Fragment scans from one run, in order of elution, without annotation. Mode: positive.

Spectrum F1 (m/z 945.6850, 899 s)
strong (>30%): 945.691 945.683
weak (<5%): 555.377

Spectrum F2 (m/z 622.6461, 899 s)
strong (>30%): 622.651 622.640
medium (5-30%): 604.581 563.112
weak (<5%): 88.122

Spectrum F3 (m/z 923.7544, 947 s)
strong (>30%): 923.794 923.785 923.776 923.763 923.751 923.742 923.729 923.721 923.708 923.695 923.678
medium (5-30%): 923.849 923.836 923.811 923.660 923.652

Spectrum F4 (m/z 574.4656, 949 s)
strong (>30%): 574.468 574.461
medium (5-30%): 279.151 59.068 59.061

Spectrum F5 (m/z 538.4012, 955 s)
strong (>30%): 538.397
medium (5-30%): 521.168 521.139 521.126 505.121

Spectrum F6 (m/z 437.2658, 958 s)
strong (>30%): 437.272 437.263
medium (5-30%): 420.243 377.212 377.119 181.027

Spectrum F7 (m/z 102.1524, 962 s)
strong (>30%): 74.102 74.100 74.098 60.084 60.049
medium (5-30%): 72.084 58.068

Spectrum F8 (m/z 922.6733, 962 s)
strong (>30%): 922.903 922.894 922.881 922.864 922.851 922.839 922.658
medium (5-30%): 922.826 922.774 922.753 922.701 922.693 922.684 922.671

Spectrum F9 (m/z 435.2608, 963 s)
strong (>30%): 435.257
medium (5-30%): 377.209 375.201 352.206 301.134 179.025 157.081 59.064 59.059

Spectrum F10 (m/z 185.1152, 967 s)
strong (>30%): 185.118 185.114 84.088
medium (5-30%): 167.970 167.961 166.964 141.962 84.081

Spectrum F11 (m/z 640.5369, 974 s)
strong (>30%): 640.546 640.539 640.528
medium (5-30%): 623.511

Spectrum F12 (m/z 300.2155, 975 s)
strong (>30%): 283.182 283.175 283.168
medium (5-30%): 283.258 283.187 133.085 89.060
weak (<5%): 286.896 285.224 284.065 283.875 71.089

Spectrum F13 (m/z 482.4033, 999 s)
strong (>30%): 482.402
medium (5-30%): 465.376 422.997 413.252

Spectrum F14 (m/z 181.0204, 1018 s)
strong (>30%): 181.020 164.004 163.991 140.000 139.996 139.991 122.978 122.971 122.965

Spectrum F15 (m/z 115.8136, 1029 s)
strong (>30%): 74.098
medium (5-30%): 72.084
weak (<5%): 72.079

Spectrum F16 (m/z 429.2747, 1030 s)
strong (>30%): 429.277 429.271
medium (5-30%): 59.061

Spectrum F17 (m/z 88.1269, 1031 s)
strong (>30%): 88.116 88.114 88.113 88.112
medium (5-30%): 88.110

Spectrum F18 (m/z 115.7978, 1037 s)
strong (>30%): 74.098
weak (<5%): 72.081

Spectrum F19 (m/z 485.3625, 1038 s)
strong (>30%): 485.365 485.358 59.062
medium (5-30%): 59.066

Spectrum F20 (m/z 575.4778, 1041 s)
strong (>30%): 575.479
medium (5-30%): 59.063

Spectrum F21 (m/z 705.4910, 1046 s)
strong (>30%): 705.535 705.524 705.516 705.509 705.494
medium (5-30%): 705.978 705.876 705.813 705.610 705.569 705.482 705.471 705.464 705.396 705.381 705.370 705.205

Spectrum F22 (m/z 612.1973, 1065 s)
strong (>30%): 612.204 612.190
medium (5-30%): 595.480 172.093

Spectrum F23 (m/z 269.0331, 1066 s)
strong (>30%): 269.034 187.030 186.997 186.991 104.994 104.990
medium (5-30%): 251.965

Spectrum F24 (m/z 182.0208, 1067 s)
strong (>30%): 165.001 163.968 163.964 139.973 139.966 121.958
medium (5-30%): 141.000 139.961 121.966

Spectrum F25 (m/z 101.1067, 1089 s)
strong (>30%): 101.109 101.106
medium (5-30%): 59.063
weak (<5%): 83.096 60.055 60.042 59.050 58.067 56.055

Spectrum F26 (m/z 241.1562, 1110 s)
strong (>30%): 241.157 180.979

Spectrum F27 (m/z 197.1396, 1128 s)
strong (>30%): 182.107 155.085 155.078 152.925 113.034 84.080
medium (5-30%): 58.068

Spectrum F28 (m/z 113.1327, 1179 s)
strong (>30%): 96.080 96.055 84.087 71.057 70.065 69.046 69.038 67.055 58.067

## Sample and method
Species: Homo sapiens
Preparation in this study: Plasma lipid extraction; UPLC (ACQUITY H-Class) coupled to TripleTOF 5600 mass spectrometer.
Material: plasma
Clinical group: cervical cancer
Study: Comparable plasma lipid changes in patients with high-grade cervical intraepithelial neoplasia and patients with cervical cancer
Repository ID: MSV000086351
